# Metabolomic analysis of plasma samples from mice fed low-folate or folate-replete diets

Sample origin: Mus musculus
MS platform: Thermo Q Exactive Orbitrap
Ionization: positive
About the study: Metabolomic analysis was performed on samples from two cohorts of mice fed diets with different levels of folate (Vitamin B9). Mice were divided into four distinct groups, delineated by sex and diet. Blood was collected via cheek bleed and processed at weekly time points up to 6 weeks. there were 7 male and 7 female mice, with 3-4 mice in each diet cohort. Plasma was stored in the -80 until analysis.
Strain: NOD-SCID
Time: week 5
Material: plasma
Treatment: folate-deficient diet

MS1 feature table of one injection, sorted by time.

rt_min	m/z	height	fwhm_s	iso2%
5.27	84.620	9.6e4	14	-
5.27	159.113	8.9e4	29	-
5.29	276.195	4.4e5	196	-
5.29	312.128	2.2e5	14	-
5.29	128.953	1.4e5	18	-
5.29	843.404	1.3e5	17	-
5.29	848.060	8.4e4	8	-
5.29	90.065	8.3e4	18	-
5.29	282.279	8.0e4	11	-
5.29	254.140	7.7e4	16	-
5.29	252.048	7.3e4	19	-
5.29	151.112	7.0e4	29	-
5.29	166.144	6.9e4	7	-
5.29	138.055	6.6e4	14	-
5.31	834.760	4.8e5	43	-
5.31	144.066	2.7e5	22	-
5.31	212.178	2.1e5	12	-
5.31	314.088	2.1e5	11	-
5.31	843.068	2.0e5	17	-
5.31	840.398	1.4e5	29	-
5.31	210.114	1.3e5	18	-
5.31	92.082	1.1e5	6	-
5.31	805.553	9.2e4	42	-
5.31	313.091	8.6e4	11	-
5.31	837.079	8.0e4	8	-
5.31	251.054	7.5e4	38	-
5.31	823.074	7.3e4	11	-
5.31	120.066	7.0e4	16	-
5.31	139.098	6.6e4	22	-
5.31	92.822	6.2e4	6	-
5.33	829.418	4.9e5	42	-
5.33	621.313	3.3e5	17	-
5.33	423.182	2.5e5	25	-
5.33	92.046	2.2e5	60	-
5.33	84.508	2.0e5	13	-
5.33	302.124	1.9e5	12	-
5.33	193.088	1.4e5	7	-
5.33	173.137	1.2e5	57	-
5.33	312.152	8.2e4	8	-
5.33	864.575	8.2e4	11	-
5.33	396.168	7.5e4	10	-
5.33	861.760	6.9e4	16	-
5.33	283.165	6.8e4	26	-
5.33	768.587	6.2e4	17	-
5.33	200.128	6.2e4	24	-
5.35	842.735	3.5e5	19	-
5.35	141.066	3.0e5	25	-
5.35	574.317	1.4e5	39	-
5.35	183.102	6.9e4	25	-
5.35	185.092	6.5e4	35	-
5.37	439.185	1.8e5	18	-
5.37	861.091	9.7e4	12	-
5.37	92.602	9.0e4	11	-
5.37	92.676	7.7e4	13	-
5.37	166.123	7.1e4	27	-
5.37	280.163	7.0e4	6	-
5.37	168.066	6.3e4	17	-
5.39	228.098	4.3e5	14	-
5.39	159.028	4.2e5	17	-
5.39	91.971	2.2e5	47	-
5.39	455.188	2.0e5	16	-
5.39	212.081	1.8e5	12	-
5.39	212.012	1.8e5	11	-
5.39	212.175	1.8e5	5	-
5.39	840.733	1.7e5	19	-
5.39	138.043	1.4e5	13	-
5.39	92.083	1.1e5	6	-
5.39	92.639	1.1e5	16	-
5.39	194.886	1.1e5	99	-
5.39	250.080	9.9e4	11	-
5.39	622.065	8.0e4	13	-
5.39	175.123	8.0e4	13	-
5.39	228.134	7.3e4	7	-
5.39	212.033	6.5e4	14	-
5.41	85.076	2.4e5	12	-
5.41	148.097	2.1e5	19	-
5.41	294.154	2.1e5	38	-
5.41	237.123	1.9e5	17	-
5.41	842.401	1.9e5	25	-
5.41	132.066	1.7e5	24	-
5.41	621.814	1.2e5	8	-
5.41	391.960	9.9e4	16	-
5.41	434.038	8.2e4	26	-
5.41	153.066	7.0e4	11	-
5.43	690.617	9.9e4	13	-
5.43	255.134	9.8e4	20	-
5.43	142.098	8.9e4	36	-
5.43	127.050	7.9e4	37	-
5.43	371.131	7.3e4	14	-
5.43	98.984	7.0e4	18	-
5.43	186.185	6.7e4	15	-
5.43	137.040	6.6e4	7	-
5.43	190.117	6.5e4	23	-
5.45	573.314	4.5e5	42	-
5.45	145.979	8.5e4	28	-
5.45	396.916	8.3e4	20	-
5.45	933.456	8.1e4	8	-
5.45	126.055	8.0e4	16	-
5.45	152.071	6.3e4	20	-
5.45	887.563	6.3e4	25	-
